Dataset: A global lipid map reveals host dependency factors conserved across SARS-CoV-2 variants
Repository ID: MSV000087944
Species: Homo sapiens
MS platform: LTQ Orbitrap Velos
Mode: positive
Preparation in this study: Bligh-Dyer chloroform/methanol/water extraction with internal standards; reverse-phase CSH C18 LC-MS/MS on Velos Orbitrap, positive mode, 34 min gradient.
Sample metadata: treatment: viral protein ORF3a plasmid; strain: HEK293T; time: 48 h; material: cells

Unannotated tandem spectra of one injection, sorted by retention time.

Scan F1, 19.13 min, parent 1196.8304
large [40-100%]: 676.3708, 729.5137, 730.4082, 731.3698, 732.4111, 733.4340, 785.2198, 786.1953, 787.2210, 841.2039, 842.1973, 843.2189
medium [10-40%]: 620.3484, 677.3752, 728.6718, 897.7101, 898.5176, 899.3643

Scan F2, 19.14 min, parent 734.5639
large [40-100%]: 184.0623
medium [10-40%]: 185.0614, 186.0765

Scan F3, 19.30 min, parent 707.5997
large [40-100%]: 184.0746
medium [10-40%]: 185.0782, 186.0790
small [0-10%]: 707.5941

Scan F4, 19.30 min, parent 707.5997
large [40-100%]: 184.0283
medium [10-40%]: 185.0416, 186.0092
small [0-10%]: 689.7119

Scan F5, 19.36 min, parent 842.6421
large [40-100%]: 184.0746, 760.4915
medium [10-40%]: 219.1751
small [0-10%]: 177.1245, 245.8135, 298.3213, 327.0775, 371.3458, 410.1903, 461.7578, 461.9233, 531.3691, 540.5487, 657.5803, 672.8126, 739.3749

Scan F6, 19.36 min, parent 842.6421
large [40-100%]: 784.6251
medium [10-40%]: 657.6103, 760.5646, 783.7571
small [0-10%]: 183.9931, 701.5847, 741.7297, 782.5945, 825.1201

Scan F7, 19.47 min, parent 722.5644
large [40-100%]: 184.0745
medium [10-40%]: 185.0781, 186.0789
small [0-10%]: 722.5607

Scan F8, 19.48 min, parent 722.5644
large [40-100%]: 184.0325
medium [10-40%]: 185.0348, 186.0184, 598.4857
small [0-10%]: 705.2589

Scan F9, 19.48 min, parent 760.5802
large [40-100%]: 184.0746
medium [10-40%]: 185.0781
small [0-10%]: 186.0789

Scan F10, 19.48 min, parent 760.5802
large [40-100%]: 184.0579
medium [10-40%]: 185.0704, 186.0589, 760.5705
small [0-10%]: 478.2693, 506.3895, 701.5577, 717.5327

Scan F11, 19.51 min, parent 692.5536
large [40-100%]: 184.0218
medium [10-40%]: 184.9953, 186.0023
small [0-10%]: 450.2921, 451.2932, 452.2813, 649.7025

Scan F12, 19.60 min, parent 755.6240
large [40-100%]: 184.0688
medium [10-40%]: 185.0414, 696.5151
small [0-10%]: 186.0454, 572.5213, 695.5171

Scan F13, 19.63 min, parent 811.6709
large [40-100%]: 753.7347
medium [10-40%]: 184.1115, 528.3661, 529.4399, 714.6549, 753.0669
small [0-10%]: 185.0721, 208.0608, 511.2026, 605.6572, 626.6891, 627.6664, 713.6973, 725.7292, 768.6123, 769.6109, 793.7123, 794.5875

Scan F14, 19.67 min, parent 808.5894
large [40-100%]: 184.0213
medium [10-40%]: 748.5319, 749.5003
small [0-10%]: 524.3867, 624.5491, 625.5967, 747.6933

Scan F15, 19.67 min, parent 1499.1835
large [40-100%]: 746.5152, 753.5935
medium [10-40%]: 760.5318, 767.6148
small [0-10%]: 747.5052, 752.7153, 929.5458, 936.5779, 1440.0183

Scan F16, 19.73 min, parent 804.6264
large [40-100%]: 184.0745
medium [10-40%]: 605.5603, 619.5674
small [0-10%]: 95.0859, 125.0009, 146.9823, 155.8980, 172.0585, 193.8810, 273.1038, 339.2870, 491.9172, 576.9960, 663.5369, 731.2161

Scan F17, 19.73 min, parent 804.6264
large [40-100%]: 605.5535, 619.6011, 746.5781
medium [10-40%]: 663.5746
small [0-10%]: 184.0849, 631.5414, 745.4051, 747.3448, 761.4730, 786.4834

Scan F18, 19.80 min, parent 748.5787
large [40-100%]: 184.0745
medium [10-40%]: 185.0781, 186.0789
small [0-10%]: 184.0542, 385.2758, 748.5851

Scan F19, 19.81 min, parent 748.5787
large [40-100%]: 184.0512, 364.2729, 385.2693
medium [10-40%]: 185.0758, 730.5380
small [0-10%]: 186.0665, 624.6337

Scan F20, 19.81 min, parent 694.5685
large [40-100%]: 184.0744
medium [10-40%]: 185.0780, 186.0788

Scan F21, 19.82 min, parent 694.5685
large [40-100%]: 184.0475
medium [10-40%]: 185.0364, 186.0646

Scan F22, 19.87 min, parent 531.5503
large [40-100%]: 271.3146
medium [10-40%]: 259.3147, 289.3250
small [0-10%]: 105.0012, 271.3398, 492.4642, 513.5378

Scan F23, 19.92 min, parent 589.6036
large [40-100%]: 531.5844
medium [10-40%]: 139.1597, 147.0126, 251.2990, 265.3340, 307.3595, 327.3105, 512.8839, 513.5621, 547.4944, 548.5774, 570.5371, 571.5037, 589.6078
small [0-10%]: 179.1856, 194.9907, 407.3276, 501.2672

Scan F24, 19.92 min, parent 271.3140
large [40-100%]: 79.1087, 93.1122, 243.2036
medium [10-40%]: 79.9947, 107.1195, 110.1064, 144.1651, 149.1698, 209.2381

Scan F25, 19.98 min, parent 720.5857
large [40-100%]: 184.0746
medium [10-40%]: 185.0781, 186.0789

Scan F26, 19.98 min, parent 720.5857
large [40-100%]: 184.0067
medium [10-40%]: 185.0020, 185.9945
small [0-10%]: 677.4343

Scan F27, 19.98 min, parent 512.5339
large [40-100%]: 270.3081, 271.3140, 289.3248
medium [10-40%]: 288.3176, 512.5308
small [0-10%]: 120.8856, 121.1017, 127.9341, 137.1120, 170.8468, 187.8946, 242.2491, 250.0366, 258.3069, 259.3139, 443.7102, 475.1125, 495.5309

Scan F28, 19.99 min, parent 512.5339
large [40-100%]: 270.2854, 271.2918, 494.5555, 495.5249
medium [10-40%]: 289.2953, 482.5796, 483.5480
small [0-10%]: 242.2627, 269.2899, 481.7945

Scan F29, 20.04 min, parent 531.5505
large [40-100%]: 271.3137
medium [10-40%]: 105.0011, 184.0746, 259.3146, 289.3253
small [0-10%]: 111.0757, 167.0667, 202.0088, 207.0157, 264.2720, 280.9716, 315.6732, 323.2714, 371.2274, 409.1907, 446.8766, 458.6593, 477.0302

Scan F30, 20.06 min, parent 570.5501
large [40-100%]: 225.1666, 272.2658
medium [10-40%]: 135.0412, 254.2686, 328.3673, 496.5243
small [0-10%]: 121.0505, 123.0626, 125.1400, 137.0794, 149.1284, 151.0980, 153.1347, 158.1051, 163.0891, 207.2319, 271.2812, 514.5457

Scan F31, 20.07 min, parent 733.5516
large [40-100%]: 120.9669, 164.0095, 570.5513, 592.5333
medium [10-40%]: 184.0746, 690.5108
small [0-10%]: 145.9988, 185.0784, 225.2227, 272.2983, 401.2090, 419.2196, 448.2845, 610.5431, 733.5538

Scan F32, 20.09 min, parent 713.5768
large [40-100%]: 572.5571
medium [10-40%]: 570.5514, 571.5569
small [0-10%]: 272.2976, 273.3021, 524.7885, 654.4637

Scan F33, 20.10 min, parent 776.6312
large [40-100%]: 385.2761, 386.2794, 387.2825
medium [10-40%]: 184.0744, 390.2792, 391.2817, 635.5031
small [0-10%]: 91.0546, 93.0704, 95.0859, 107.0860, 119.0861, 146.9821, 185.0779, 186.0792, 292.3017, 293.3060, 392.2853

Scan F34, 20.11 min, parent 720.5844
large [40-100%]: 184.0745
medium [10-40%]: 185.0781, 186.0789
small [0-10%]: 184.0542

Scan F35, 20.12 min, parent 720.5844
large [40-100%]: 184.0207
medium [10-40%]: 185.0188, 186.0163

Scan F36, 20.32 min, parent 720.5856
large [40-100%]: 184.0105
medium [10-40%]: 185.0220, 185.9970

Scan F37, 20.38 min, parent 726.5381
large [40-100%]: 364.2637, 365.2677, 366.2698, 708.5133
medium [10-40%]: 361.2991, 362.3043, 363.2912
small [0-10%]: 266.2861, 585.4960, 667.4972, 683.5027

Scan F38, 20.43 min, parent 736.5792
large [40-100%]: 184.0746
medium [10-40%]: 185.0782, 186.0790

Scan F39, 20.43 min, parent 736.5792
large [40-100%]: 184.0441
medium [10-40%]: 185.0096, 186.0063

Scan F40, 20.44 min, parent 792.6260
large [40-100%]: 651.5157, 734.5707
medium [10-40%]: 184.0796, 607.5634, 733.5705
small [0-10%]: 605.6689, 606.6876, 649.6323, 652.2363, 732.8530, 749.5093, 774.6744

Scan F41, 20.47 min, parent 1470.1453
large [40-100%]: 734.5641, 735.6124, 736.6068
medium [10-40%]: 749.6117
small [0-10%]: 748.5585, 750.6022, 917.6100, 918.5978, 919.6116, 1411.2139

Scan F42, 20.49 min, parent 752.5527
large [40-100%]: 364.2679, 365.2632, 366.2445, 388.2620, 389.2896, 734.5049
medium [10-40%]: 387.2811, 390.2542, 391.2938, 392.2384, 709.4459
small [0-10%]: 266.3051, 267.3329, 361.2580, 362.2850, 363.2665, 611.5583, 693.5054

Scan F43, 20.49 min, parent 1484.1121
large [40-100%]: 1118.0221
medium [10-40%]: 1012.6720, 1104.8331, 1114.0055, 1118.8936
small [0-10%]: 748.4821, 750.5156, 751.8312, 766.6670, 900.7391, 934.2943, 1228.9614

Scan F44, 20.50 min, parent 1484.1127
large [40-100%]: 1117.6517
medium [10-40%]: 704.4016, 712.8536, 738.6341, 746.7803, 747.7208, 748.6787, 750.4884, 751.7587, 758.5210, 781.0090, 950.0186, 1227.0338
small [0-10%]: 735.7197, 737.7464, 749.7197, 762.8824, 1116.9579

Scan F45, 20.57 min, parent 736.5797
large [40-100%]: 184.0745
medium [10-40%]: 185.0780, 186.0789

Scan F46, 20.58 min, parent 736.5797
large [40-100%]: 184.0195
medium [10-40%]: 185.0279, 186.0223

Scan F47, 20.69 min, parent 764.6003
large [40-100%]: 184.0745, 185.0781, 186.0789
medium [10-40%]: 187.0823

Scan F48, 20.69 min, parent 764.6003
large [40-100%]: 184.0435, 185.0198, 186.0420
medium [10-40%]: 187.0910

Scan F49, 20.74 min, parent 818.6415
large [40-100%]: 633.6094, 760.6337
medium [10-40%]: 677.5622
small [0-10%]: 184.1088, 758.5870, 759.6824

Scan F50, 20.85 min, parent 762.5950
large [40-100%]: 184.0593
medium [10-40%]: 185.0567, 378.2842
small [0-10%]: 186.0616, 385.2585, 744.5515

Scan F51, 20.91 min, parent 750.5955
large [40-100%]: 184.0358, 626.5505
medium [10-40%]: 185.0535, 625.5757
small [0-10%]: 186.0439, 390.4091, 604.5782

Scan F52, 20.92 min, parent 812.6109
large [40-100%]: 184.0270, 752.5568
medium [10-40%]: 185.0016, 751.6989, 753.5052
small [0-10%]: 186.0131, 626.6026, 627.5624, 628.5312, 812.6161

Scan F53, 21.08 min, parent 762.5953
large [40-100%]: 184.0103
medium [10-40%]: 185.0396, 506.2526
small [0-10%]: 186.0318, 441.2868, 480.2373, 719.4975

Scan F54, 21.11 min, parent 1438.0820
large [40-100%]: 578.5172, 579.5371, 718.4883, 719.6600
medium [10-40%]: 720.6274, 1402.1290
small [0-10%]: 873.8927, 1378.7832

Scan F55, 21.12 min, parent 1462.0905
large [40-100%]: 604.6103, 717.9940, 719.6509, 744.5511, 745.5472
medium [10-40%]: 578.5689, 743.6967, 788.6281
small [0-10%]: 577.4797, 603.5668, 732.3408, 810.5956

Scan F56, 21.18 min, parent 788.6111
large [40-100%]: 184.0321
medium [10-40%]: 185.0028
small [0-10%]: 186.0589, 506.3058

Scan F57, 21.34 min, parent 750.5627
large [40-100%]: 184.0745
medium [10-40%]: 185.0781
small [0-10%]: 146.9828, 164.0095, 186.0790

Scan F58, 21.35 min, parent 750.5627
large [40-100%]: 184.0583
medium [10-40%]: 185.0652, 392.3681, 625.5767, 626.5803, 663.4604, 706.5065, 707.5378
small [0-10%]: 186.1247, 359.3688, 364.3831, 386.3729, 387.3367, 608.6730, 609.5987, 651.5553, 652.6339, 732.6176

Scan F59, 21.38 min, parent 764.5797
large [40-100%]: 378.2567, 387.2625
medium [10-40%]: 404.2870, 746.5497
small [0-10%]: 280.2920, 361.2610, 623.5636, 663.2770

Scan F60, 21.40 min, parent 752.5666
large [40-100%]: 390.3116, 611.5897
medium [10-40%]: 363.2709, 364.2906, 389.3477, 734.5714
small [0-10%]: 292.3170, 610.9641, 665.6300, 693.5413, 709.5402
